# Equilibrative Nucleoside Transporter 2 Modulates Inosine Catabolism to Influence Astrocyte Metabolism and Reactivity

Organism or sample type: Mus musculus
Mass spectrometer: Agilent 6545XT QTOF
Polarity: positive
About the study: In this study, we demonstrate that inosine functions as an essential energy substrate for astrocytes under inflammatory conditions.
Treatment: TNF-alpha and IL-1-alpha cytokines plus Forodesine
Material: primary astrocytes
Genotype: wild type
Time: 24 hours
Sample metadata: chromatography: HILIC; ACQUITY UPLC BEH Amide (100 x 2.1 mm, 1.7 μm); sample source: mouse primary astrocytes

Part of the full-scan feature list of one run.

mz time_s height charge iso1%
124.076 551 4.4e2 - -
337.141 551 2.9e2 - -
154.086 551 2.9e2 - -
425.362 552 3.3e2 - -
375.097 552 3.3e2 - -
153.138 553 2.7e2 - -
85.066 554 3.4e2 - -
195.123 554 2.8e2 - -
125.071 555 3.3e2 - -
545.078 556 4.6e2 - -
186.113 556 2.5e2 - -
544.678 557 4.9e2 - -
156.139 557 4.4e2 - -
680.845 557 3.7e2 - -
545.279 557 4.0e2 - -
111.044 557 2.8e2 - -
544.877 558 7.3e2 - -
128.070 558 4.6e2 - -
183.102 558 2.9e2 - -
82.914 559 6.3e2 - -
116.071 559 3.8e2 - -
343.646 559 2.5e2 - -
165.054 560 3.3e2 - -
195.138 560 2.7e2 - -
251.982 560 2.6e2 - -
170.117 560 2.5e2 - -
83.050 561 2.4e2 - -
129.102 561 3.2e2 - -
137.097 562 4.2e2 - -
202.105 562 2.6e2 - -
250.987 563 4.1e2 - -
115.076 563 3.9e2 - -
212.095 564 5.4e2 - -
121.040 564 3.0e2 - -
195.122 565 3.4e2 - -
125.071 565 4.6e2 - -
154.086 565 2.7e2 - -
85.065 566 2.8e2 - -
320.873 566 3.1e2 - -
176.092 568 3.0e2 - -
337.141 568 2.7e2 - -
111.044 568 2.7e2 - -
136.062 569 4.3e2 - -
320.873 569 2.6e2 - -
223.045 570 4.0e2 - -
109.064 571 5.0e2 - -
78.985 572 1.2e3 - -
263.145 573 3.0e2 - -
138.951 573 4.3e2 - -
123.055 573 3.1e2 - -
183.102 574 2.6e2 - -
124.076 574 4.9e2 - -
155.070 574 4.3e2 - -
251.981 574 2.6e2 - -
375.098 575 2.8e2 - -
55.054 575 3.7e2 - -
125.071 575 3.1e2 - -
425.362 576 3.6e2 - -
116.071 576 3.2e2 - -
320.873 576 3.2e2 - -
156.961 577 5.1e2 - -
152.070 577 3.6e2 - -
195.138 577 3.8e2 - -
108.080 577 3.8e2 - -
123.117 577 3.4e2 - -
70.066 578 2.3e2 - -
129.102 579 4.2e2 - -
436.090 579 2.5e2 - -
111.081 580 6.4e2 - -
84.045 580 4.6e2 - -
121.040 580 3.3e2 - -
391.284 580 2.6e2 - -
124.076 580 3.7e2 - -
195.122 580 3.6e2 - -
430.160 580 3.0e2 - -
251.981 581 2.5e2 - -
55.054 581 4.1e2 - -
165.054 581 3.3e2 - -
136.062 581 3.2e2 - -
98.975 581 3.1e2 - -
114.092 581 2.7e2 - -
447.343 583 3.8e2 - -
375.097 583 3.1e2 - -
112.076 584 3.9e2 - -
427.376 584 2.8e2 - -
107.086 585 3.7e2 - -
111.044 586 3.2e2 - -
176.092 586 2.8e2 - -
436.111 586 2.7e2 - -
202.106 586 2.6e2 - -
116.071 586 3.3e2 - -
436.089 589 2.7e2 - -
129.102 589 2.9e2 - -
183.101 589 2.7e2 - -
281.048 590 7.4e2 - -
115.076 590 4.2e2 - -
136.062 590 4.1e2 - -
114.092 590 2.7e2 - -
138.951 591 3.9e2 - -
108.044 592 2.8e2 - -
125.071 592 3.6e2 - -
127.075 593 4.0e2 - -
250.987 594 4.1e2 - -
123.116 594 2.9e2 - -
205.035 595 5.6e2 - -
195.122 596 3.3e2 - -
165.054 596 2.8e2 - -
413.265 596 3.8e2 - -
114.092 596 3.2e2 - -
153.138 596 3.1e2 - -
320.874 597 3.3e2 - -
137.097 598 3.7e2 - -
427.376 598 2.6e2 - -
108.044 599 3.4e2 - -
124.077 599 3.6e2 - -
425.362 600 3.6e2 - -
121.040 600 3.4e2 - -
251.982 601 3.0e2 - -
430.160 601 2.5e2 - -
98.975 603 3.7e2 - -
123.055 604 2.9e2 - -
95.060 604 2.9e2 - -
127.075 604 4.1e2 - -
109.064 606 4.8e2 - -
320.873 606 2.7e2 - -
243.218 607 5.4e2 - -
111.044 607 3.7e2 - -
153.138 607 3.0e2 - -
183.102 608 2.7e2 - -
438.100 608 2.6e2 - -
152.070 609 4.2e2 - -
114.091 609 2.8e2 - -
447.343 609 3.4e2 - -
202.105 609 2.5e2 - -
108.080 610 3.4e2 - -
391.284 610 3.1e2 - -
125.071 610 2.9e2 - -
430.160 610 3.1e2 - -
436.112 611 2.6e2 - -
108.044 611 2.9e2 - -
427.377 611 2.5e2 - -
124.077 612 3.6e2 - -
129.101 612 2.9e2 - -
195.122 612 2.6e2 - -
116.071 612 3.1e2 - -
119.087 613 3.9e2 - -
375.097 613 2.9e2 - -
100.076 614 5.1e2 - -
165.054 615 3.3e2 - -
359.123 617 7.1e2 - -
288.088 617 3.7e2 - -
170.117 617 3.4e2 - -
108.044 617 3.1e2 - -
251.982 617 2.7e2 - -
121.064 618 3.4e2 - -
85.910 619 1.0e3 - -
235.060 619 6.7e2 - -
184.073 619 3.4e2 - -
166.086 619 2.7e2 - -
202.105 619 2.8e2 - -
123.117 620 3.1e2 - -
129.102 620 3.1e2 - -
107.086 621 3.9e2 - -
156.139 621 4.5e2 - -
138.951 621 4.4e2 - -
337.141 621 3.6e2 - -
83.050 621 3.1e2 - -
70.065 621 2.9e2 - -
152.070 622 3.6e2 - -
136.062 622 2.8e2 - -
137.097 622 4.2e2 - -
430.160 622 2.9e2 - -
115.076 623 4.6e2 - -
195.138 623 3.6e2 - -
165.054 624 3.6e2 - -
153.138 625 3.8e2 - -
320.873 625 3.2e2 - -
288.087 626 3.1e2 - -
116.071 627 3.4e2 - -
184.073 628 2.8e2 - -
139.093 629 2.5e2 - -
225.131 630 7.0e2 - -
121.040 630 2.8e2 - -
112.076 630 4.3e2 - -
142.122 630 3.5e2 - -
159.168 632 4.1e2 - -
83.050 632 2.9e2 - -
111.080 634 6.8e2 - -
109.064 634 4.6e2 - -
337.141 634 3.1e2 - -
436.089 635 2.8e2 - -
137.097 635 3.2e2 - -
154.086 636 3.0e2 - -
427.377 636 3.0e2 - -
152.070 637 3.7e2 - -
108.080 637 2.7e2 - -
100.076 638 4.0e2 - -
85.065 638 2.7e2 - -
116.071 639 4.1e2 - -
121.064 640 3.2e2 - -
